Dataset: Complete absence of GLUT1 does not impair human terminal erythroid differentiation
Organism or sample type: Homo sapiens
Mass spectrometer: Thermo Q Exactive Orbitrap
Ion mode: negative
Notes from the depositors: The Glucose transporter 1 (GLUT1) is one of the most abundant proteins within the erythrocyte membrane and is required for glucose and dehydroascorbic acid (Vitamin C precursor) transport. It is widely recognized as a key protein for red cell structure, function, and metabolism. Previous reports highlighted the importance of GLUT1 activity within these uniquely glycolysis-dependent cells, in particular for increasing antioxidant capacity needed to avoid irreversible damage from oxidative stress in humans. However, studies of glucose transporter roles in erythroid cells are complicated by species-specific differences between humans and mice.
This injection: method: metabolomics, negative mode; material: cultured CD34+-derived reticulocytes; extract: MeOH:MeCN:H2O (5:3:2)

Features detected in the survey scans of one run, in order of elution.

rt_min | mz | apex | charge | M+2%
0.77 | 554.7936 | 5.0e3 | - | -
0.77 | 612.8375 | 4.9e3 | - | -
0.77 | 476.9199 | 3.4e3 | - | -
0.77 | 550.7954 | 3.3e3 | - | -
0.77 | 528.8310 | 3.1e3 | - | -
0.77 | 516.8553 | 3.0e3 | - | -
0.78 | 276.9082 | 1.6e4 | - | -
0.78 | 168.9510 | 1.1e4 | - | -
0.78 | 478.8783 | 1.0e4 | - | -
0.78 | 444.8309 | 7.0e3 | - | -
0.78 | 574.8397 | 4.1e3 | - | -
0.78 | 532.8290 | 3.8e3 | - | -
0.78 | 460.8886 | 3.5e3 | - | -
0.78 | 245.0429 | 3.4e3 | - | -
0.79 | 386.8727 | 1.9e4 | - | -
0.79 | 344.8955 | 1.3e4 | - | -
0.79 | 426.8649 | 1.1e4 | - | -
0.79 | 394.9170 | 7.1e3 | - | -
0.79 | 138.0547 | 7.0e3 | - | -
0.79 | 402.8462 | 6.8e3 | - | -
0.79 | 334.8590 | 6.4e3 | - | -
0.79 | 226.8917 | 5.8e3 | - | -
0.79 | 294.8794 | 5.8e3 | - | -
0.79 | 492.8942 | 5.6e3 | - | -
0.79 | 400.8623 | 5.4e3 | - | -
0.79 | 290.9239 | 4.7e3 | - | -
0.79 | 468.8502 | 4.4e3 | - | -
0.79 | 506.8520 | 3.8e3 | - | -
0.79 | 388.8691 | 3.4e3 | - | -
0.80 | 286.9372 | 5.7e4 | - | -
0.80 | 302.9111 | 4.8e4 | - | -
0.80 | 258.9422 | 3.0e4 | - | -
0.80 | 318.8850 | 2.6e4 | - | -
0.80 | 208.9204 | 2.3e4 | - | -
0.80 | 316.9269 | 2.3e4 | - | -
0.80 | 326.9297 | 1.6e4 | - | -
0.80 | 224.8946 | 1.5e4 | - | -
0.80 | 340.8880 | 1.3e4 | - | -
0.80 | 332.9010 | 1.1e4 | - | -
0.80 | 360.8696 | 1.1e4 | - | -
0.80 | 180.0656 | 8.9e3 | - | -
0.80 | 356.9195 | 8.1e3 | - | -
0.80 | 186.9380 | 7.9e3 | - | -
0.80 | 508.8681 | 6.9e3 | - | -
0.80 | 308.8563 | 6.9e3 | - | -
0.80 | 492.8366 | 6.1e3 | - | -
0.80 | 392.9016 | 5.9e3 | - | -
0.80 | 440.8806 | 5.7e3 | - | -
0.80 | 560.8237 | 5.7e3 | - | -
0.80 | 442.8388 | 5.7e3 | - | -
0.80 | 544.8495 | 5.0e3 | - | -
0.80 | 348.8488 | 4.9e3 | - | -
0.80 | 430.8528 | 4.7e3 | - | -
0.80 | 198.8915 | 4.4e3 | - | -
0.80 | 576.7978 | 3.9e3 | - | -
0.80 | 464.8415 | 3.6e3 | - | -
0.80 | 416.8620 | 3.5e3 | - | -
0.80 | 244.8973 | 3.0e3 | - | -
0.80 | 466.8340 | 2.9e3 | - | -
0.81 | 232.9651 | 2.8e4 | - | -
0.81 | 250.8975 | 2.0e4 | - | -
0.81 | 130.0860 | 2.0e4 | - | -
0.81 | 292.8823 | 1.2e4 | - | -
0.81 | 248.9133 | 1.1e4 | - | -
0.81 | 358.8777 | 1.1e4 | - | -
0.81 | 288.9320 | 9.8e3 | - | -
0.81 | 264.8874 | 9.0e3 | - | -
0.81 | 210.9175 | 8.7e3 | - | -
0.81 | 424.8495 | 8.5e3 | - | -
0.81 | 340.9454 | 8.1e3 | - | -
0.81 | 324.9141 | 7.5e3 | - | -
0.81 | 198.0738 | 7.1e3 | - | -
0.81 | 264.9134 | 5.8e3 | - | -
0.81 | 372.8939 | 5.4e3 | - | -
0.81 | 306.8978 | 5.3e3 | - | -
0.81 | 316.9009 | 5.3e3 | - | -
0.81 | 240.8691 | 5.2e3 | - | -
0.81 | 236.9219 | 5.1e3 | - | -
0.81 | 416.8362 | 5.1e3 | - | -
0.81 | 398.8467 | 4.7e3 | - | -
0.81 | 252.8956 | 4.6e3 | - | -
0.81 | 280.8613 | 4.5e3 | - | -
0.81 | 484.8237 | 4.1e3 | - | -
0.81 | 378.8407 | 3.6e3 | - | -
0.81 | 508.8100 | 3.6e3 | - | -
0.81 | 390.8596 | 3.5e3 | - | -
0.81 | 214.8656 | 3.4e3 | - | -
0.81 | 448.8681 | 3.2e3 | - | -
0.81 | 482.8660 | 2.8e3 | - | -
0.82 | 248.9392 | 2.1e4 | - | -
0.82 | 476.8625 | 6.0e3 | - | -
0.82 | 216.0355 | 3.8e3 | - | -
0.82 | 440.8230 | 3.7e3 | - | -
0.83 | 274.9163 | 2.3e4 | - | -
0.83 | 128.9791 | 9.7e3 | - | -
0.83 | 408.8754 | 8.8e3 | - | -
0.83 | 189.0160 | 8.6e3 | - | -
0.83 | 332.8746 | 4.7e3 | - | -
0.83 | 250.9104 | 3.6e3 | - | -
0.83 | 200.8887 | 3.5e3 | - | -
0.83 | 374.8516 | 3.4e3 | - | -
0.83 | 146.9818 | 4.3e3 | - | -
0.83 | 219.9527 | 3.6e3 | - | -
0.83 | 286.8741 | 3.0e3 | - | -
0.83 | 386.8258 | 2.6e3 | - | -
0.83 | 100.9321 | 2.5e3 | - | -
0.84 | 74.9603 | 1.2e4 | - | -
0.84 | 144.9532 | 7.0e3 | - | -
0.84 | 396.8545 | 4.6e3 | - | -
0.84 | 406.9172 | 3.1e3 | - | -
0.84 | 266.8848 | 2.9e3 | - | -
0.85 | 190.9541 | 4.8e4 | - | -
0.85 | 290.8903 | 1.2e4 | - | -
0.85 | 256.9265 | 9.7e3 | - | -
0.85 | 196.8992 | 8.1e3 | - | -
0.85 | 154.9271 | 5.7e3 | - | -
0.85 | 278.8456 | 5.4e3 | - | -
0.85 | 330.8591 | 4.9e3 | - | -
0.85 | 90.9342 | 4.1e3 | - | -
0.85 | 346.8331 | 4.0e3 | - | -
0.85 | 208.9261 | 3.4e3 | - | -
0.85 | 246.8977 | 3.4e3 | - | -
0.85 | 195.0501 | 3.0e3 | - | -
0.85 | 314.8854 | 2.9e3 | - | -
0.85 | 134.9422 | 2.6e3 | - | -
0.85 | 254.8585 | 2.5e3 | - | -
0.86 | 94.9790 | 3.0e4 | - | -
0.86 | 272.9007 | 1.6e4 | - | -
0.86 | 180.9252 | 1.3e4 | - | -
0.86 | 145.0858 | 1.2e4 | - | -
0.86 | 288.8746 | 1.1e4 | - | -
0.86 | 356.8620 | 1.0e4 | - | -
0.86 | 222.9023 | 1.0e4 | - | -
0.86 | 262.8717 | 7.2e3 | - | -
0.86 | 426.0222 | 6.3e3 | - | -
0.86 | 166.9353 | 5.4e3 | - | -
0.86 | 380.8806 | 5.4e3 | - | -
0.86 | 182.9223 | 4.8e3 | - | -
0.86 | 422.8912 | 4.4e3 | - | -
0.86 | 150.9612 | 4.3e3 | - | -
0.86 | 318.8382 | 3.8e3 | - | -
0.86 | 142.9480 | 3.5e3 | - | -
0.86 | 372.8359 | 3.5e3 | - | -
0.86 | 410.8703 | 3.2e3 | - | -
0.86 | 123.9792 | 3.1e3 | - | -
0.86 | 145.9485 | 2.8e3 | - | -
0.87 | 126.9036 | 9.3e3 | - | -
0.87 | 367.1051 | 6.8e3 | - | -
0.87 | 108.9005 | 6.7e3 | - | -
0.87 | 505.9881 | 5.2e3 | - | -
0.87 | 296.9192 | 5.1e3 | - | -
0.87 | 110.8975 | 4.3e3 | - | -
0.87 | 132.9221 | 3.2e3 | - | -
0.87 | 344.8747 | 2.7e3 | - | -
0.87 | 120.9474 | 2.4e3 | - | -
0.87 | 400.8419 | 2.0e3 | - | -
0.88 | 304.9065 | 5.3e3 | - | -
0.88 | 378.8650 | 4.5e3 | - | -
0.88 | 408.8543 | 2.6e3 | - | -
0.88 | 242.9051 | 2.4e3 | - | -
0.89 | 94.9790 | 3.1e4 | - | -
0.89 | 206.9282 | 2.8e4 | - | -
0.89 | 100.9631 | 1.5e4 | - | -
0.89 | 272.9580 | 9.7e3 | - | -
0.89 | 112.0389 | 5.8e3 | - | -
0.89 | 222.9363 | 5.4e3 | - | -
0.89 | 230.9471 | 4.8e3 | - | -
0.89 | 338.9298 | 3.6e3 | - | -
0.89 | 238.8843 | 3.3e3 | - | -
0.89 | 177.9849 | 3.0e3 | - | -
0.89 | 232.9441 | 2.6e3 | - | -
0.89 | 412.8284 | 2.5e3 | - | -
0.89 | 204.9901 | 2.0e3 | - | -
0.89 | 462.8836 | 1.9e3 | - | -
0.89 | 162.9590 | 2.0e4 | - | -
0.89 | 312.8933 | 1.0e4 | - | -
0.89 | 100.9841 | 8.1e3 | - | -
0.89 | 80.9152 | 6.8e3 | - | -
0.89 | 78.9173 | 6.3e3 | - | -
0.89 | 132.9450 | 5.8e3 | - | -
0.89 | 76.9573 | 5.0e3 | - | -
0.89 | 134.9243 | 4.8e3 | - | -
0.89 | 142.9949 | 3.3e3 | - | -
0.89 | 220.9181 | 3.2e3 | - | -
0.89 | 462.8259 | 2.9e3 | - | -
0.89 | 418.8575 | 2.5e3 | - | -
0.89 | 246.9211 | 2.4e3 | - | -
0.89 | 144.0442 | 2.4e3 | - | -
0.89 | 240.8814 | 1.9e3 | - | -
0.90 | 302.8643 | 5.0e3 | - | -
0.90 | 655.1593 | 2.7e3 | - | -
0.90 | 476.8416 | 2.2e3 | - | -
0.91 | 197.0035 | 2.7e3 | - | -
0.91 | 286.8904 | 2.5e3 | - | -
0.91 | 280.8431 | 2.0e3 | - | -
0.92 | 244.9055 | 1.4e4 | - | -
0.92 | 394.8385 | 4.8e3 | - | -
0.92 | 144.9740 | 3.5e3 | - | -
0.92 | 200.9539 | 2.6e3 | - | -
0.92 | 150.0007 | 2.1e3 | - | -
